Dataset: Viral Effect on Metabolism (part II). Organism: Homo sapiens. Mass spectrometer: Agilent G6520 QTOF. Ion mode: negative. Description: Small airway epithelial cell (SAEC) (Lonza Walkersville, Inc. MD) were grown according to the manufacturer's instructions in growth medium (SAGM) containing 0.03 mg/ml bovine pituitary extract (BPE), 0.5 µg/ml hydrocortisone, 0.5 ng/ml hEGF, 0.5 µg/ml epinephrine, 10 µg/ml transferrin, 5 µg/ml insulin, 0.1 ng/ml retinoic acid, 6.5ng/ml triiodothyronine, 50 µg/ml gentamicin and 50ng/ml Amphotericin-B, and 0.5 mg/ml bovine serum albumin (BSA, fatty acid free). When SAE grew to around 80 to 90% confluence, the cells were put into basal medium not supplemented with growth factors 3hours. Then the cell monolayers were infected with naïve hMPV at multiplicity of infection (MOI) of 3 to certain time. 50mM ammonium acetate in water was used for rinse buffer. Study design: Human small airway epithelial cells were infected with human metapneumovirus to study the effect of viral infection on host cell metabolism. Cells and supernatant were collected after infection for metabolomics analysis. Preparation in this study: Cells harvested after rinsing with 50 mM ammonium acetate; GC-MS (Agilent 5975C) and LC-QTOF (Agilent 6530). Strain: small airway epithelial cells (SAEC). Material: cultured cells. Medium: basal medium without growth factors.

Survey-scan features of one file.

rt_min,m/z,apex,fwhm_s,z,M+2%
17.10,156.950,2.2e3,56,-,-
17.11,116.929,1.2e3,13,-,-
17.13,601.331,1.9e3,12,1,-
17.15,215.034,1.3e3,14,-,-
17.16,583.347,1.5e3,52,-,-
17.18,186.996,2.0e3,39,-,-
17.21,123.034,1.5e3,70,-,-
17.21,565.326,1.3e3,10,1,-
17.23,489.284,2.0e3,13,-,-
17.23,269.044,1.4e3,99,-,-
17.23,490.305,1.1e3,16,-,-
17.25,171.139,2.1e3,93,-,-
17.25,609.353,1.7e3,122,-,-
17.25,474.283,1.6e3,40,-,-
17.25,445.285,1.3e3,11,-,-
17.26,265.147,1.4e3,86,-,-
17.30,463.294,2.4e3,27,-,-
17.33,220.888,1.2e3,117,-,-
17.36,450.313,2.3e3,163,-,-
17.36,176.982,1.7e3,52,-,-
17.36,347.211,1.6e3,164,-,-
17.38,202.054,1.9e3,153,-,-
17.40,432.265,2.0e3,173,-,-
17.40,275.105,1.8e3,98,-,-
17.40,565.318,1.2e3,16,-,-
17.41,291.103,1.5e3,11,-,-
17.41,180.996,1.3e3,52,-,-
17.41,318.147,1.2e3,41,-,-
17.45,391.250,2.0e3,158,-,-
17.45,210.916,1.5e3,49,-,-
17.45,98.952,1.5e3,158,-,-
17.46,599.377,2.3e3,346,-,-
17.46,304.078,1.5e3,11,-,-
17.48,621.358,1.5e3,110,-,-
17.48,517.286,1.3e3,20,-,-
17.48,241.217,1.2e3,15,-,-
17.50,489.280,2.4e3,53,-,-
17.50,475.299,1.7e3,83,-,-
17.50,514.298,1.5e3,119,-,-
17.50,292.890,1.2e3,20,-,-
17.51,499.279,1.5e3,44,-,-
17.51,291.100,1.3e3,19,-,-
17.53,583.346,1.6e3,18,-,-
17.55,215.036,1.3e3,103,-,-
17.55,375.181,1.2e3,56,-,-
17.55,261.127,1.1e3,112,-,-
17.56,624.406,1.4e3,195,-,-
17.56,417.271,1.3e3,52,-,-
17.58,225.080,1.2e3,10,-,-
17.60,487.280,2.1e3,107,-,-
17.60,176.982,1.4e3,79,-,-
17.60,220.065,1.3e3,119,-,-
17.61,565.321,1.3e3,87,-,-
17.63,364.237,2.1e3,294,-,-
17.63,271.025,1.7e3,10,-,-
17.66,249.022,2.7e3,71,-,-
17.66,515.293,1.6e3,11,-,-
17.66,460.306,1.3e3,18,-,-
17.68,237.092,1.6e3,36,-,-
17.68,445.290,1.4e3,25,-,-
17.70,448.269,2.0e3,185,-,-
17.70,608.383,1.6e3,167,-,-
17.70,271.081,1.4e3,65,-,-
17.70,325.019,1.2e3,71,-,-
17.71,414.253,1.3e3,31,-,-
17.73,495.273,1.4e3,35,-,-
17.73,419.268,1.3e3,20,-,-
17.75,275.017,3.2e3,13,-,-
17.75,583.343,1.5e3,11,-,-
17.75,291.102,1.3e3,22,-,-
17.75,292.889,1.3e3,19,-,-
17.76,312.987,1.3e3,75,-,-
17.80,463.289,2.1e3,12,-,-
17.81,199.043,1.4e3,10,-,-
17.81,422.090,1.3e3,12,-,-
17.81,417.099,1.2e3,10,-,-
17.83,219.022,2.4e3,13,-,-
17.83,111.009,2.3e3,11,-,-
17.83,192.069,1.5e3,67,-,-
17.83,301.013,1.3e3,11,-,-
17.83,517.279,1.3e3,19,1,-
17.83,499.284,1.2e3,20,-,-
17.85,196.036,1.7e3,13,-,-
17.85,179.030,1.5e3,12,-,-
17.85,234.992,1.4e3,13,-,-
17.85,742.068,1.4e3,11,-,-
17.85,116.068,1.3e3,12,-,-
17.86,134.036,1.8e3,9,-,-
17.86,212.999,1.3e3,10,-,-
17.91,463.292,2.3e3,18,-,-
17.93,391.247,1.8e3,9,-,-
17.93,499.274,1.2e3,5,-,-
17.96,601.006,1.9e3,10,-,-
18.00,249.024,2.3e3,6,-,-
18.00,359.201,1.7e3,82,-,-
18.01,461.288,2.5e3,146,-,-
18.01,583.341,1.5e3,26,-,-
18.03,205.053,1.7e3,103,-,-
18.05,474.282,1.6e3,110,-,-
18.05,430.246,1.3e3,100,-,-
